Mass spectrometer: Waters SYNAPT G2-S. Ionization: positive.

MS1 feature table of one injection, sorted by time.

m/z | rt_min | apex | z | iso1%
193.145 | 13.30 | 2.0e3 | - | -
130.159 | 13.30 | 1.8e3 | - | -
229.120 | 13.32 | 2.9e3 | - | -
135.067 | 13.32 | 2.6e3 | - | -
164.095 | 13.32 | 2.2e3 | - | -
171.099 | 13.32 | 8.8e2 | - | -
913.724 | 13.32 | 7.2e2 | - | -
125.107 | 13.33 | 1.9e3 | - | -
561.487 | 13.33 | 7.9e2 | - | -
212.092 | 13.35 | 8.6e2 | - | -
228.232 | 13.35 | 8.2e2 | - | -
233.151 | 13.37 | 2.4e3 | - | -
174.128 | 13.37 | 2.1e3 | - | -
258.146 | 13.37 | 1.4e3 | - | -
274.176 | 13.37 | 9.0e2 | - | -
168.113 | 13.37 | 8.9e2 | - | -
153.077 | 13.37 | 7.4e2 | - | -
139.087 | 13.37 | 7.1e2 | - | -
189.113 | 13.39 | 2.8e3 | - | -
154.134 | 13.39 | 1.8e3 | - | -
232.155 | 13.39 | 1.2e3 | - | -
135.078 | 13.39 | 9.8e2 | - | -
177.097 | 13.39 | 9.0e2 | - | -
226.107 | 13.39 | 7.7e2 | - | -
149.107 | 13.39 | 7.5e2 | - | -
191.129 | 13.41 | 2.7e3 | - | -
900.797 | 13.41 | 1.3e3 | - | -
244.130 | 13.41 | 1.0e3 | - | -
259.166 | 13.41 | 1.0e3 | - | -
223.167 | 13.41 | 6.7e2 | - | -
221.151 | 13.43 | 1.8e3 | - | -
247.166 | 13.43 | 1.5e3 | - | -
241.119 | 13.43 | 1.5e3 | - | -
205.120 | 13.43 | 1.5e3 | - | -
619.526 | 13.43 | 1.4e3 | - | -
255.134 | 13.43 | 1.0e3 | - | -
247.130 | 13.43 | 8.2e2 | - | -
286.177 | 13.43 | 7.8e2 | - | -
207.136 | 13.43 | 7.2e2 | - | -
606.552 | 13.43 | 7.1e2 | - | -
399.250 | 13.43 | 6.6e2 | - | -
445.120 | 13.43 | 6.5e2 | - | -
231.135 | 13.45 | 3.0e3 | - | -
173.081 | 13.45 | 2.3e3 | - | -
123.092 | 13.45 | 2.1e3 | - | -
220.155 | 13.45 | 2.0e3 | - | -
235.167 | 13.45 | 1.6e3 | - | -
256.130 | 13.45 | 1.3e3 | - | -
178.133 | 13.45 | 1.1e3 | - | -
429.088 | 13.45 | 1.1e3 | - | -
166.117 | 13.45 | 9.8e2 | - | -
186.077 | 13.45 | 9.8e2 | - | -
213.088 | 13.45 | 8.9e2 | - | -
371.101 | 13.45 | 7.6e2 | - | -
249.156 | 13.45 | 6.9e2 | - | -
125.083 | 13.46 | 2.0e3 | - | -
207.160 | 13.46 | 1.1e3 | - | -
257.150 | 13.46 | 1.1e3 | - | -
193.126 | 13.46 | 9.4e2 | - | -
281.051 | 13.46 | 9.1e2 | - | -
907.727 | 13.46 | 7.7e2 | - | -
113.108 | 13.46 | 6.7e2 | - | -
167.092 | 13.48 | 1.9e3 | - | -
200.093 | 13.48 | 1.7e3 | - | -
120.055 | 13.48 | 1.5e3 | - | -
146.071 | 13.48 | 1.5e3 | - | -
232.120 | 13.48 | 7.5e2 | - | -
138.980 | 13.48 | 6.5e2 | - | -
219.135 | 13.50 | 2.8e3 | - | -
109.076 | 13.50 | 2.7e3 | - | -
187.097 | 13.50 | 1.8e3 | - | -
268.130 | 13.50 | 1.0e3 | - | -
901.744 | 13.50 | 1.0e3 | - | -
132.056 | 13.50 | 8.1e2 | - | -
262.178 | 13.50 | 5.9e2 | - | -
938.730 | 13.50 | 5.7e2 | - | -
658.909 | 13.51 | 1.0e3 | - | -
222.135 | 13.51 | 9.2e2 | - | -
207.124 | 13.51 | 8.5e2 | - | -
180.113 | 13.51 | 8.0e2 | - | -
231.099 | 13.51 | 6.3e2 | - | -
885.781 | 13.51 | 5.7e2 | - | -
123.067 | 13.54 | 1.4e3 | - | -
159.066 | 13.54 | 1.3e3 | - | -
233.078 | 13.54 | 1.2e3 | - | -
107.060 | 13.54 | 1.1e3 | - | -
185.082 | 13.54 | 7.2e2 | - | -
356.070 | 13.54 | 6.0e2 | - | -
166.133 | 13.56 | 1.6e3 | - | -
164.102 | 13.56 | 1.2e3 | - | -
253.118 | 13.56 | 7.9e2 | - | -
814.694 | 13.56 | 7.6e2 | - | -
121.063 | 13.56 | 6.4e2 | - | -
148.074 | 13.56 | 6.4e2 | - | -
245.150 | 13.58 | 1.8e3 | - | -
227.104 | 13.58 | 1.5e3 | - | -
135.092 | 13.58 | 1.1e3 | - | -
166.110 | 13.58 | 9.9e2 | - | -
789.599 | 13.58 | 8.9e2 | - | -
282.145 | 13.58 | 8.2e2 | - | -
242.139 | 13.58 | 5.8e2 | - | -
174.089 | 13.59 | 2.8e3 | - | -
355.070 | 13.59 | 1.7e3 | - | -
695.438 | 13.59 | 6.2e2 | - | -
305.156 | 13.61 | 1.2e3 | - | -
201.112 | 13.61 | 1.2e3 | - | -
272.161 | 13.61 | 1.1e3 | - | -
180.150 | 13.61 | 7.0e2 | - | -
215.104 | 13.63 | 2.5e3 | - | -
181.108 | 13.63 | 1.9e3 | - | -
242.115 | 13.63 | 1.0e3 | - | -
254.115 | 13.63 | 9.4e2 | - | -
152.094 | 13.63 | 8.3e2 | - | -
284.161 | 13.63 | 8.2e2 | - | -
297.157 | 13.63 | 7.4e2 | - | -
239.103 | 13.63 | 7.1e2 | - | -
214.108 | 13.64 | 1.8e3 | - | -
660.310 | 13.64 | 8.2e2 | - | -
746.453 | 13.64 | 7.9e2 | - | -
174.102 | 13.64 | 7.9e2 | - | -
604.411 | 13.64 | 7.7e2 | - | -
199.097 | 13.64 | 6.4e2 | - | -
414.269 | 13.64 | 5.9e2 | - | -
738.965 | 13.64 | 5.5e2 | - | -
233.115 | 13.66 | 7.9e2 | - | -
139.087 | 13.66 | 7.1e2 | - | -
584.372 | 13.66 | 7.0e2 | - | -
611.903 | 13.66 | 6.3e2 | - | -
181.145 | 13.69 | 2.4e3 | - | -
243.135 | 13.69 | 1.9e3 | - | -
637.968 | 13.69 | 8.0e2 | - | -
172.093 | 13.69 | 7.2e2 | - | -
914.756 | 13.69 | 6.6e2 | - | -
133.063 | 13.70 | 1.5e3 | - | -
659.480 | 13.70 | 9.2e2 | - | -
849.771 | 13.70 | 8.1e2 | - | -
797.744 | 13.70 | 6.8e2 | - | -
710.420 | 13.70 | 5.9e2 | - | -
203.128 | 13.72 | 1.3e3 | - | -
234.171 | 13.72 | 9.3e2 | - | -
335.124 | 13.72 | 6.5e2 | - | -
149.108 | 13.72 | 6.4e2 | - | -
550.493 | 13.74 | 1.5e3 | - | -
688.407 | 13.74 | 7.6e2 | - | -
650.913 | 13.76 | 1.4e3 | - | -
733.536 | 13.76 | 1.1e3 | - | -
230.248 | 13.76 | 9.0e2 | - | -
666.395 | 13.76 | 8.4e2 | - | -
1152.283 | 13.76 | 7.5e2 | - | -
875.787 | 13.76 | 6.5e2 | - | -
802.641 | 13.76 | 6.5e2 | - | -
469.328 | 13.77 | 2.4e3 | - | -
485.302 | 13.77 | 2.1e3 | - | -
302.079 | 13.77 | 8.9e2 | - | -
1167.255 | 13.79 | 2.5e3 | 1 | 112
670.450 | 13.79 | 1.4e3 | - | -
321.130 | 13.79 | 8.1e2 | - | -
201.090 | 13.79 | 7.5e2 | - | -
725.441 | 13.79 | 6.0e2 | - | -
886.727 | 13.81 | 1.7e3 | 1 | 68
887.744 | 13.81 | 1.1e3 | 1 | 71
746.952 | 13.81 | 7.1e2 | - | -
246.146 | 13.81 | 6.6e2 | - | -
241.203 | 13.83 | 2.5e3 | 2 | 35
158.096 | 13.83 | 1.5e3 | - | -
801.626 | 13.83 | 9.3e2 | - | -
867.685 | 13.83 | 9.0e2 | - | -
927.774 | 13.83 | 8.3e2 | - | -
917.698 | 13.83 | 8.2e2 | - | -
816.657 | 13.83 | 8.2e2 | - | -
799.676 | 13.83 | 7.9e2 | - | -
761.604 | 13.83 | 5.6e2 | - | -
441.108 | 13.83 | 5.3e2 | - | -
182.190 | 13.85 | 2.5e3 | - | -
694.437 | 13.85 | 1.6e3 | - | -
317.049 | 13.85 | 1.2e3 | - | -
614.376 | 13.85 | 1.1e3 | - | -
893.699 | 13.85 | 1.1e3 | 1 | 65
801.638 | 13.85 | 1.0e3 | - | -
255.219 | 13.85 | 1.0e3 | - | -
911.706 | 13.85 | 9.6e2 | 1 | 77
789.635 | 13.85 | 8.7e2 | - | -
748.555 | 13.85 | 7.0e2 | - | -
194.103 | 13.85 | 6.5e2 | - | -
804.652 | 13.85 | 6.3e2 | - | -
213.113 | 13.85 | 6.2e2 | - | -
1169.254 | 13.87 | 2.8e3 | 1 | 73
829.668 | 13.87 | 2.1e3 | 1 | 59
910.730 | 13.87 | 1.2e3 | - | -
901.728 | 13.87 | 1.1e3 | - | -
813.636 | 13.87 | 1.0e3 | - | -
376.176 | 13.87 | 9.0e2 | - | -
677.943 | 13.87 | 8.4e2 | - | -
584.372 | 13.87 | 8.3e2 | - | -
651.412 | 13.87 | 8.0e2 | - | -
939.735 | 13.87 | 7.6e2 | - | -
915.766 | 13.87 | 7.4e2 | - | -
666.348 | 13.87 | 7.3e2 | - | -
113.107 | 13.87 | 5.9e2 | - | -
911.731 | 13.89 | 1.3e3 | - | -
907.715 | 13.89 | 1.2e3 | 1 | 69
937.727 | 13.89 | 1.1e3 | - | -
761.570 | 13.89 | 9.5e2 | - | -
359.240 | 13.89 | 9.1e2 | - | -
870.756 | 13.89 | 8.4e2 | - | -
375.214 | 13.89 | 8.2e2 | - | -
122.924 | 13.89 | 8.0e2 | - | -
841.669 | 13.90 | 1.5e3 | 1 | 65
911.743 | 13.90 | 1.4e3 | 1 | 59
803.649 | 13.90 | 1.1e3 | - | -
901.758 | 13.90 | 1.1e3 | - | -
913.726 | 13.90 | 9.0e2 | - | -
606.887 | 13.90 | 7.1e2 | - | -
390.098 | 13.90 | 6.2e2 | - | -
867.737 | 13.92 | 2.0e3 | 1 | 63
874.725 | 13.92 | 1.6e3 | 1 | 42
747.550 | 13.92 | 1.5e3 | - | -
659.403 | 13.92 | 8.6e2 | - | -
825.694 | 13.92 | 8.1e2 | - | -
206.237 | 13.92 | 7.3e2 | - | -
1153.280 | 13.92 | 7.0e2 | - | -
787.611 | 13.92 | 6.8e2 | - | -
853.667 | 13.92 | 6.0e2 | - | -
815.652 | 13.94 | 1.6e3 | - | -
857.750 | 13.94 | 1.6e3 | - | -
261.131 | 13.94 | 1.4e3 | - | -
911.714 | 13.94 | 1.2e3 | - | -
887.710 | 13.94 | 1.1e3 | - | -
349.183 | 13.94 | 7.9e2 | - | -
910.785 | 13.94 | 7.5e2 | - | -
903.740 | 13.94 | 7.2e2 | - | -
648.935 | 13.94 | 6.8e2 | - | -
738.964 | 13.94 | 6.7e2 | - | -
731.577 | 13.94 | 6.2e2 | - | -
215.125 | 13.95 | 2.4e3 | - | -
816.710 | 13.95 | 1.7e3 | - | -
843.735 | 13.95 | 1.7e3 | 1 | 51
909.726 | 13.95 | 1.6e3 | - | -
919.712 | 13.95 | 1.5e3 | - | -
569.363 | 13.95 | 1.5e3 | - | -
869.751 | 13.95 | 1.5e3 | - | -
913.758 | 13.95 | 1.1e3 | 1 | 59
686.448 | 13.95 | 8.5e2 | - | -
393.209 | 13.95 | 8.2e2 | - | -
620.409 | 13.95 | 7.8e2 | - | -
673.428 | 13.95 | 7.1e2 | - | -
205.109 | 13.95 | 7.0e2 | - | -
695.439 | 13.95 | 6.9e2 | - | -
885.780 | 13.95 | 6.7e2 | - | -
831.729 | 13.95 | 6.3e2 | - | -
882.757 | 13.98 | 2.1e3 | - | -
385.178 | 13.98 | 1.7e3 | - | -
553.388 | 13.98 | 9.8e2 | - | -
219.174 | 13.98 | 6.6e2 | - | -
357.146 | 14.00 | 2.9e3 | 1 | 25
118.086 | 14.00 | 1.9e3 | - | -
139.050 | 14.00 | 1.5e3 | - | -
814.691 | 14.00 | 1.1e3 | - | -
365.277 | 14.02 | 2.8e3 | - | -
409.279 | 14.02 | 2.8e3 | - | -
268.263 | 14.02 | 2.7e3 | - | -
371.326 | 14.02 | 2.2e3 | - | -
900.730 | 14.02 | 1.5e3 | - | -
154.990 | 14.02 | 1.3e3 | - | -
919.717 | 14.02 | 1.1e3 | - | -
788.671 | 14.02 | 1.1e3 | - | -
884.776 | 14.02 | 8.7e2 | - | -
194.117 | 14.02 | 8.5e2 | - | -
296.294 | 14.02 | 8.3e2 | - | -
365.104 | 14.03 | 2.4e3 | - | -
381.079 | 14.03 | 1.1e3 | - | -
437.312 | 14.03 | 8.2e2 | - | -
399.356 | 14.03 | 7.4e2 | - | -
173.973 | 14.05 | 2.7e3 | - | -
140.976 | 14.05 | 2.7e3 | - | -
109.515 | 14.05 | 2.3e3 | - | -
114.957 | 14.05 | 2.0e3 | - | -
209.012 | 14.05 | 1.9e3 | - | -
395.220 | 14.05 | 1.8e3 | - | -
111.020 | 14.05 | 1.7e3 | - | -
145.954 | 14.05 | 1.7e3 | - | -
121.957 | 14.05 | 1.6e3 | - | -
158.986 | 14.05 | 1.6e3 | - | -
354.192 | 14.05 | 1.5e3 | - | -
245.879 | 14.05 | 1.5e3 | - | -
1039.345 | 14.05 | 1.5e3 | - | -
215.889 | 14.05 | 1.3e3 | - | -
205.997 | 14.05 | 9.2e2 | - | -
249.156 | 14.05 | 8.2e2 | - | -
181.986 | 14.05 | 6.6e2 | - | -
252.858 | 14.07 | 2.4e3 | - | -
119.968 | 14.07 | 2.2e3 | - | -
150.957 | 14.07 | 2.0e3 | - | -
184.985 | 14.07 | 1.2e3 | - | -
291.889 | 14.07 | 1.1e3 | - | -
247.866 | 14.08 | 3.1e3 | - | -
218.910 | 14.08 | 3.1e3 | - | -
288.892 | 14.08 | 1.7e3 | - | -
413.310 | 14.08 | 1.4e3 | - | -
153.993 | 14.08 | 1.4e3 | - | -
143.997 | 14.10 | 2.9e3 | - | -
461.214 | 14.10 | 2.3e3 | - | -
156.890 | 14.10 | 1.7e3 | - | -
202.895 | 14.10 | 1.2e3 | - | -
130.977 | 14.10 | 1.2e3 | - | -
475.324 | 14.10 | 9.8e2 | - | -
410.166 | 14.13 | 1.9e3 | - | -
225.911 | 14.13 | 1.7e3 | - | -
197.916 | 14.13 | 1.4e3 | - | -
406.171 | 14.13 | 1.3e3 | - | -
448.157 | 14.14 | 2.0e3 | - | -
1169.382 | 14.14 | 1.4e3 | - | -
313.905 | 14.14 | 1.2e3 | - | -
240.884 | 14.14 | 1.2e3 | - | -
1169.453 | 14.16 | 2.8e3 | - | -
1038.572 | 14.16 | 2.5e3 | 2 | 83
1050.414 | 14.16 | 2.0e3 | - | -
130.957 | 14.16 | 1.8e3 | - | -
1039.733 | 14.16 | 1.6e3 | - | -
1049.631 | 14.16 | 1.5e3 | - | -
1096.721 | 14.16 | 1.3e3 | - | -
1039.622 | 14.18 | 2.6e3 | - | -
1038.960 | 14.18 | 2.5e3 | - | -
1099.249 | 14.18 | 2.2e3 | - | -
1038.836 | 14.18 | 1.9e3 | - | -
1112.377 | 14.18 | 1.7e3 | - | -
155.974 | 14.18 | 1.7e3 | - | -
1099.356 | 14.18 | 1.6e3 | 2 | 113
1170.274 | 14.18 | 1.5e3 | - | -
1181.909 | 14.18 | 1.4e3 | - | -
982.443 | 14.18 | 1.3e3 | - | -
1168.028 | 14.18 | 1.2e3 | - | -
1099.719 | 14.20 | 2.4e3 | 1 | 93
1050.528 | 14.20 | 2.3e3 | - | -
935.666 | 14.20 | 2.3e3 | - | -
1112.434 | 14.20 | 2.0e3 | - | -
1040.126 | 14.20 | 1.3e3 | 2 | 135
890.444 | 14.20 | 1.3e3 | - | -
1102.322 | 14.20 | 1.2e3 | - | -
1111.262 | 14.20 | 1.2e3 | - | -
1180.781 | 14.20 | 1.1e3 | - | -
1038.910 | 14.21 | 2.3e3 | 2 | 142
1099.485 | 14.21 | 2.3e3 | - | -
1112.259 | 14.21 | 2.2e3 | - | -
1050.465 | 14.21 | 2.1e3 | - | -
1099.542 | 14.21 | 2.1e3 | - | -
1050.522 | 14.21 | 2.0e3 | - | -
935.764 | 14.21 | 2.0e3 | - | -
1112.498 | 14.21 | 1.9e3 | - | -
1038.346 | 14.21 | 1.9e3 | 3 | 110
1111.141 | 14.21 | 1.9e3 | 1 | 103
1050.685 | 14.21 | 1.9e3 | - | -
934.910 | 14.21 | 1.8e3 | 2 | 77
1099.946 | 14.21 | 1.8e3 | 1 | 101
1101.438 | 14.21 | 1.7e3 | - | -
934.563 | 14.21 | 1.7e3 | - | -
1099.412 | 14.21 | 1.7e3 | - | -
1168.143 | 14.21 | 1.6e3 | - | -
891.012 | 14.21 | 1.5e3 | 3 | 110
1099.562 | 14.21 | 1.5e3 | 2 | 100
1101.074 | 14.21 | 1.5e3 | - | -
1168.078 | 14.21 | 1.5e3 | 2 | 121
935.461 | 14.21 | 1.5e3 | - | -
1036.791 | 14.21 | 1.4e3 | 1 | 104
1112.546 | 14.21 | 1.4e3 | - | -
1038.118 | 14.21 | 1.3e3 | 3 | 156
995.550 | 14.21 | 1.3e3 | - | -
1038.625 | 14.23 | 2.7e3 | 2 | 68
1039.682 | 14.23 | 2.3e3 | 1 | 58
983.753 | 14.23 | 2.1e3 | - | -
995.445 | 14.23 | 2.1e3 | - | -
1039.786 | 14.23 | 2.0e3 | 2 | 88
983.909 | 14.23 | 2.0e3 | - | -
1040.350 | 14.23 | 1.9e3 | - | -
140.951 | 14.23 | 1.8e3 | - | -
984.644 | 14.23 | 1.8e3 | - | -
1168.269 | 14.23 | 1.8e3 | - | -
449.155 | 14.23 | 1.7e3 | - | -
1181.844 | 14.23 | 1.7e3 | - | -
936.470 | 14.23 | 1.7e3 | - | -
1112.315 | 14.23 | 1.7e3 | - | -
1037.903 | 14.23 | 1.7e3 | 3 | 107
1181.712 | 14.23 | 1.7e3 | - | -
935.862 | 14.23 | 1.6e3 | - | -
995.386 | 14.23 | 1.6e3 | - | -
934.706 | 14.23 | 1.6e3 | 2 | 99
1181.892 | 14.23 | 1.6e3 | - | -
1050.590 | 14.23 | 1.6e3 | - | -
1040.513 | 14.23 | 1.6e3 | - | -
1101.554 | 14.23 | 1.5e3 | - | -
1168.323 | 14.23 | 1.5e3 | 2 | 86
1100.200 | 14.23 | 1.5e3 | 3 | 191
1050.636 | 14.23 | 1.5e3 | - | -
1168.882 | 14.23 | 1.4e3 | - | -
1038.182 | 14.23 | 1.4e3 | 2 | 145
1168.005 | 14.23 | 1.4e3 | 2 | 127
1112.081 | 14.23 | 1.4e3 | - | -
1180.650 | 14.23 | 1.4e3 | 1 | 106
1050.794 | 14.23 | 1.3e3 | - | -
1168.705 | 14.23 | 1.3e3 | - | -
